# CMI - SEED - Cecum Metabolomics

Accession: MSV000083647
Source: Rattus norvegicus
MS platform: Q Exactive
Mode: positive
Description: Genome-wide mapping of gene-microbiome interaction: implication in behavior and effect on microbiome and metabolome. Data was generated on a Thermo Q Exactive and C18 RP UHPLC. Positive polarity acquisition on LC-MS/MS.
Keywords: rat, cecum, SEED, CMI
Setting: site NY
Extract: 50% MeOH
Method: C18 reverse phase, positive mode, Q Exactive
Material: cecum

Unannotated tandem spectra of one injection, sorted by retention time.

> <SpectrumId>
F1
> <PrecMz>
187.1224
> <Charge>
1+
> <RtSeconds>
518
mz | Intensity
187.1223 | 999
122.9642 | 98
102.0622 | 13
88.0214 | 121
83.0855 | 21

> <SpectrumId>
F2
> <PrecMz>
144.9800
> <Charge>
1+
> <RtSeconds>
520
mz | Intensity
144.9819 | 42
131.9617 | 10
121.9659 | 999
120.9646 | 13
103.9553 | 141
62.9293 | 205

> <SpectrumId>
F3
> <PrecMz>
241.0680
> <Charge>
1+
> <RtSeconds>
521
mz | Intensity
200.1985 | 999
96.0689 | 796

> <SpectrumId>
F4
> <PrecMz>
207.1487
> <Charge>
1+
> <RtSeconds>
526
mz | Intensity
207.1483 | 275
190.0967 | 26
184.0020 | 89
165.9904 | 95
165.1138 | 50
148.1119 | 48
148.0868 | 25
133.9743 | 255
116.9718 | 25
115.9638 | 999

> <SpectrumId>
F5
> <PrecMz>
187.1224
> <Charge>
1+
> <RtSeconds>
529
mz | Intensity
187.1222 | 999
161.8893 | 12
145.9800 | 20
122.9639 | 71
88.0215 | 155
83.0853 | 23
56.9303 | 9

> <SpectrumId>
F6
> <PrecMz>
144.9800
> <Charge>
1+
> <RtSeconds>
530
mz | Intensity
144.9820 | 36
121.9659 | 999
120.9648 | 13
103.9553 | 149
62.9293 | 194

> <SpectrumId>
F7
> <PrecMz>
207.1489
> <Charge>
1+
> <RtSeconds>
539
mz | Intensity
207.1489 | 201
190.0966 | 21
184.0014 | 114
166.0972 | 19
165.9907 | 86
156.9906 | 47
148.1118 | 73
133.9743 | 276
116.9718 | 47
115.9639 | 999

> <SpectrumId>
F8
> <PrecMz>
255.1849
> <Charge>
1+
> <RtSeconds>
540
mz | Intensity
255.1851 | 999
235.9750 | 71
195.9076 | 65
180.9336 | 60
50.9802 | 65

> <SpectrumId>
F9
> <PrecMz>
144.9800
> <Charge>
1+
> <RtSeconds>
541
mz | Intensity
144.9821 | 44
122.9637 | 11
121.9659 | 999
120.9646 | 23
103.9554 | 133
80.9396 | 14
62.9293 | 211

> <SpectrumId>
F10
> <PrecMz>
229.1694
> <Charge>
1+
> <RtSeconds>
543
mz | Intensity
229.1691 | 999
83.9334 | 15

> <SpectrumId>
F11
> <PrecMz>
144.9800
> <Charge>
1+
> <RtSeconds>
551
mz | Intensity
144.9820 | 37
121.9659 | 999
120.9645 | 20
103.9554 | 153
62.9293 | 201

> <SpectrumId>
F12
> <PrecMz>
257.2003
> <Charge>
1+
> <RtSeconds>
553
mz | Intensity
257.2001 | 999
240.8857 | 69
179.1334 | 76
173.9883 | 106
169.1690 | 57
158.1835 | 62

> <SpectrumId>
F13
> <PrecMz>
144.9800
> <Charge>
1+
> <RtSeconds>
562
mz | Intensity
144.9818 | 42
121.9659 | 999
103.9554 | 141
62.9293 | 224

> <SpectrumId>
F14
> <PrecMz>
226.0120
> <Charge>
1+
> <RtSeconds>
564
mz | Intensity
161.9697 | 999

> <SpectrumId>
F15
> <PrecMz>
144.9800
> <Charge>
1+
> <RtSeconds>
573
mz | Intensity
144.9821 | 43
121.9659 | 999
120.9647 | 25
103.9553 | 132
62.9293 | 190

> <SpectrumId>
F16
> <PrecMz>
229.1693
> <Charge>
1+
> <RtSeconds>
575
mz | Intensity
229.1693 | 999
80.0000 | 24

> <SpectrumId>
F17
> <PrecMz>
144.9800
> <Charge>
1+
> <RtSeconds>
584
mz | Intensity
144.9820 | 45
121.9659 | 999
120.9649 | 41
103.9553 | 121
62.9293 | 184

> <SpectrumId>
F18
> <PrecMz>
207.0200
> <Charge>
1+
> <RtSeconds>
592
mz | Intensity
184.0013 | 156
165.9910 | 28
133.9743 | 275
116.9710 | 23
115.9639 | 999

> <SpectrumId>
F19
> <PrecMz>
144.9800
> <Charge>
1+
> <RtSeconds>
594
mz | Intensity
144.9819 | 42
121.9659 | 999
120.9645 | 10
103.9554 | 127
62.9293 | 182

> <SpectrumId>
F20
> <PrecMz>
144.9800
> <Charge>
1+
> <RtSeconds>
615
mz | Intensity
144.9818 | 19
121.9659 | 999
120.9647 | 39
103.9553 | 134
62.9293 | 191

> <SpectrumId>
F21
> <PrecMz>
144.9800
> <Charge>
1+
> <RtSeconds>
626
mz | Intensity
144.9821 | 21
121.9659 | 999
120.9649 | 13
103.9553 | 126
62.9294 | 185
61.9482 | 10

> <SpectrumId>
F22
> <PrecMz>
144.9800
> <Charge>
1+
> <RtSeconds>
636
mz | Intensity
144.9830 | 25
138.1740 | 16
121.9659 | 999
120.9647 | 21
103.9553 | 140
62.9293 | 201

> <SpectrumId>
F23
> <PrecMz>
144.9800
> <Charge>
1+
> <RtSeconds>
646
mz | Intensity
144.9821 | 62
125.1419 | 11
121.9659 | 999
112.1066 | 11
103.9554 | 111
80.9399 | 14
62.9293 | 216

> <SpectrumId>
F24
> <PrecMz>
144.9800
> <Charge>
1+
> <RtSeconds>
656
mz | Intensity
144.9819 | 20
121.9659 | 999
120.9650 | 17
103.9555 | 119
62.9294 | 183

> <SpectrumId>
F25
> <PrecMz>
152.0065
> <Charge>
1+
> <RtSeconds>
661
mz | Intensity
133.9750 | 70
115.9640 | 144
111.0203 | 92
100.0137 | 144
97.0094 | 622
89.1187 | 59
89.0018 | 85
88.0041 | 999
78.9986 | 69

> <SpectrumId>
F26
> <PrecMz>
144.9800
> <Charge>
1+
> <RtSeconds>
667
mz | Intensity
144.9818 | 27
121.9659 | 999
103.9555 | 111
90.1104 | 16
88.8741 | 15
62.9293 | 169
51.9190 | 11

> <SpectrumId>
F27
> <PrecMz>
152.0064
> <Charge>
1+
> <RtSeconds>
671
mz | Intensity
131.0875 | 125
115.9639 | 261
100.0140 | 194
97.0096 | 287
89.0019 | 184
88.0039 | 999
72.0069 | 104

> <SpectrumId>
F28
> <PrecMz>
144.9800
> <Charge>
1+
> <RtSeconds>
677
mz | Intensity
121.9659 | 999
103.9556 | 127
62.9293 | 168
54.9350 | 14

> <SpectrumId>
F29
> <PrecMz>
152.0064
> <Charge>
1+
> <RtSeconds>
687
mz | Intensity
133.9739 | 152
115.9642 | 221
111.0556 | 115
111.0202 | 205
97.0095 | 453
88.0041 | 999
73.8745 | 104

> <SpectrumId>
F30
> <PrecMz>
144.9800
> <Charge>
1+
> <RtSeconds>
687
mz | Intensity
144.9821 | 30
121.9659 | 999
104.9822 | 14
103.9555 | 126
62.9294 | 197

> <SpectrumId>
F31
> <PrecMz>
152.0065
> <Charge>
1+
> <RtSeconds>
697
mz | Intensity
133.9743 | 94
115.9632 | 96
111.0198 | 76
100.0136 | 69
97.0096 | 540
88.0041 | 999
78.0155 | 70
68.0496 | 76

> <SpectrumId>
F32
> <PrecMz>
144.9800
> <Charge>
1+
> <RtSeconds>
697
mz | Intensity
144.9819 | 61
121.9660 | 999
119.9481 | 18
103.9554 | 117
73.0450 | 13
62.9294 | 207

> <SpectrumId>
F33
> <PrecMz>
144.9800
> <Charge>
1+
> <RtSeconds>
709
mz | Intensity
144.9818 | 40
122.9699 | 14
121.9659 | 999
103.9554 | 174
80.9393 | 11
62.9293 | 209

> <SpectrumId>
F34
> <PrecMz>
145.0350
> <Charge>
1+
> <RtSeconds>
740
mz | Intensity
145.0356 | 22
126.9554 | 45
122.0191 | 999
121.9660 | 221
104.0085 | 27
103.9553 | 31
102.9700 | 20
97.0075 | 78
84.9597 | 115
62.9293 | 47
